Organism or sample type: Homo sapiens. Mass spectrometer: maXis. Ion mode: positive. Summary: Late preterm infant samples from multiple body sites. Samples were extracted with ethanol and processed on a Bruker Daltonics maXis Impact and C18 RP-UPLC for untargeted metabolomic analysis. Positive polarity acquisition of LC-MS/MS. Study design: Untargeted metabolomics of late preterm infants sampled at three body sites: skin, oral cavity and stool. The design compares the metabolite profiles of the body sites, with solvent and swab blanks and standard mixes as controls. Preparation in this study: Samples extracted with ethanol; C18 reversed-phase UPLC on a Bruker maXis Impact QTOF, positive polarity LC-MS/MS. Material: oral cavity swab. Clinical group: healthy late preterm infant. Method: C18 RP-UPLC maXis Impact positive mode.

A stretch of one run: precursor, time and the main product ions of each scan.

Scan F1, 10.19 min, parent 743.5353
top (50-100%): 117.093	186.126	337.109	389.254	409.270	409.773	447.290	467.313	505.342	525.353	554.373	563.374	679.472	737.505

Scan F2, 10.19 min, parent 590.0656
top (50-100%): 590.068
mid (4-15%): 174.072	175.073	175.135	203.096	249.062	438.289	447.294	505.338

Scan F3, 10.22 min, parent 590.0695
top (50-100%): 590.069
mid (4-15%): 174.075
low (0-4%): 115.075	117.091	161.083	203.097	249.062	261.137	313.201	389.254	423.190	445.278	447.301	505.344

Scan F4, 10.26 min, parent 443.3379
top (50-100%): 443.337
mid (4-15%): 179.068	389.174	441.325

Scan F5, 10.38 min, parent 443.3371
top (50-100%): 443.336
mid (4-15%): 179.070	441.324
low (0-4%): 371.166	389.176

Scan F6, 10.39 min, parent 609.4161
top (50-100%): 609.416
mid (4-15%): 261.136	505.337	563.380
low (0-4%): 203.095	337.110	365.149	389.252	447.296	481.230	496.332

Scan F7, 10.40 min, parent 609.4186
top (50-100%): 609.416
mid (4-15%): 174.074	203.093
low (0-4%): 232.116	261.135	351.217	371.245	389.253	438.290	447.287	467.316	505.342	525.356	563.389

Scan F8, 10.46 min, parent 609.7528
top (50-100%): 609.752
low (0-4%): 117.093	174.076	175.133	186.126	389.250	409.271	438.285	447.296	467.313	496.333	505.337	563.380	564.383

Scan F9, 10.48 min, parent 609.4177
top (50-100%): 609.418
mid (4-15%): 447.295	505.334
low (0-4%): 117.092	155.078	203.093	232.113	249.065	313.200	365.147	389.254	438.294	496.331	563.377

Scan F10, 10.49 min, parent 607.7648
top (50-100%): 174.075	389.252	438.291	447.295	467.312	496.333	505.338	563.375
high (15-50%): 117.091	203.094	204.093	232.117	261.135	467.813

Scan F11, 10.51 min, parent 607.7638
top (50-100%): 174.074	203.098	447.299	563.381
high (15-50%): 117.092	155.076	232.112	261.139	389.250	409.774	429.289	438.288	467.312	505.338

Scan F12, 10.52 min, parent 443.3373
top (50-100%): 443.336
mid (4-15%): 117.960	177.031	259.037	315.098	333.101	389.171	441.319

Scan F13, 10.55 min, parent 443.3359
top (50-100%): 443.336
mid (4-15%): 315.101	389.170	441.325
low (0-4%): 133.976	333.107

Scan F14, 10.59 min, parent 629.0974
top (50-100%): 629.099
mid (4-15%): 233.175	351.228	438.788	445.276	505.343	621.415
low (0-4%): 99.082	233.111	286.881	409.261	447.280

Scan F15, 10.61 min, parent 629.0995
top (50-100%): 629.098
mid (4-15%): 409.267	447.290	505.341	621.421
low (0-4%): 115.076	117.093	174.074	286.888	389.253	438.290	445.277	467.814	563.380

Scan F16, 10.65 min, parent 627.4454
top (50-100%): 624.037
high (15-50%): 175.134	389.252	447.298	505.336	563.379	621.425
mid (4-15%): 99.081	155.081	380.254	409.266	438.293	467.308	625.031

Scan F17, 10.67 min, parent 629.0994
top (50-100%): 629.100
mid (4-15%): 389.255	447.293	505.338	563.377	621.420
low (0-4%): 117.092	174.073	380.245	409.271	438.292	467.312	496.335	506.340

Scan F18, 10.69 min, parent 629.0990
top (50-100%): 629.098
mid (4-15%): 389.251	447.294	496.337	505.332	563.383	621.420
low (0-4%): 117.092	157.104	175.135	331.210	380.253	409.269	438.287

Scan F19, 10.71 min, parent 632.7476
top (50-100%): 629.434	629.767
high (15-50%): 629.100	630.103
mid (4-15%): 174.073	249.063	447.293	505.339	563.380	621.422	628.766	630.437
low (0-4%): 261.138	629.027

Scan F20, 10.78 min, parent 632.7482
top (50-100%): 629.098	629.434
high (15-50%): 629.767	630.104
mid (4-15%): 115.968	117.092	174.072	203.092	232.119	249.066	286.884	365.148	628.752	630.454

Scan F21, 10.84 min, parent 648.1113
top (50-100%): 337.107	648.111
mid (4-15%): 117.092	338.111	380.250	389.253	447.296	467.305	505.329	563.377
low (0-4%): 313.201	438.291	496.330	621.423

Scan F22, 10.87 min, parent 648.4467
top (50-100%): 337.107	648.447
mid (4-15%): 338.113	380.253	389.254	409.266	438.285	447.296	467.313	505.334	563.377	621.420
low (0-4%): 175.133	233.177

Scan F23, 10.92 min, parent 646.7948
top (50-100%): 337.106	389.253	447.294	505.334
high (15-50%): 117.092	174.074	380.247	409.268	409.775	438.290	467.312	496.332	563.377	621.422

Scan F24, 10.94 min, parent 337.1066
top (50-100%): 337.106
mid (4-15%): 335.185
low (0-4%): 194.028

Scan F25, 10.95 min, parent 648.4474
top (50-100%): 648.446
high (15-50%): 337.106
mid (4-15%): 380.247	389.253	409.269	447.295	505.334	563.377	621.418
low (0-4%): 117.092	186.126	338.108	438.292	467.308

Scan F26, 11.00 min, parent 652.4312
top (50-100%): 337.107
high (15-50%): 338.111	648.781	649.116	649.451
mid (4-15%): 174.072	203.095	249.062	309.101	365.143	563.381	621.419	648.443	649.781

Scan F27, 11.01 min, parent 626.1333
top (50-100%): 623.034
high (15-50%): 624.037
mid (4-15%): 541.010	622.033

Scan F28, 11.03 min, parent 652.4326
top (50-100%): 337.107
high (15-50%): 338.109	648.779	649.114
mid (4-15%): 174.075	648.443	649.448
low (0-4%): 337.056	649.784

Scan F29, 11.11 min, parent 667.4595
top (50-100%): 667.459
mid (4-15%): 117.091	389.250	409.273	438.285	438.791	447.294	467.815	505.338	621.423
low (0-4%): 380.250	496.326	525.857	563.378

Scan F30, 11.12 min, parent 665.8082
top (50-100%): 117.092	175.135	313.199	380.253	389.250	438.296	447.291	467.315	467.810	496.332	505.334	563.380	621.423	663.465
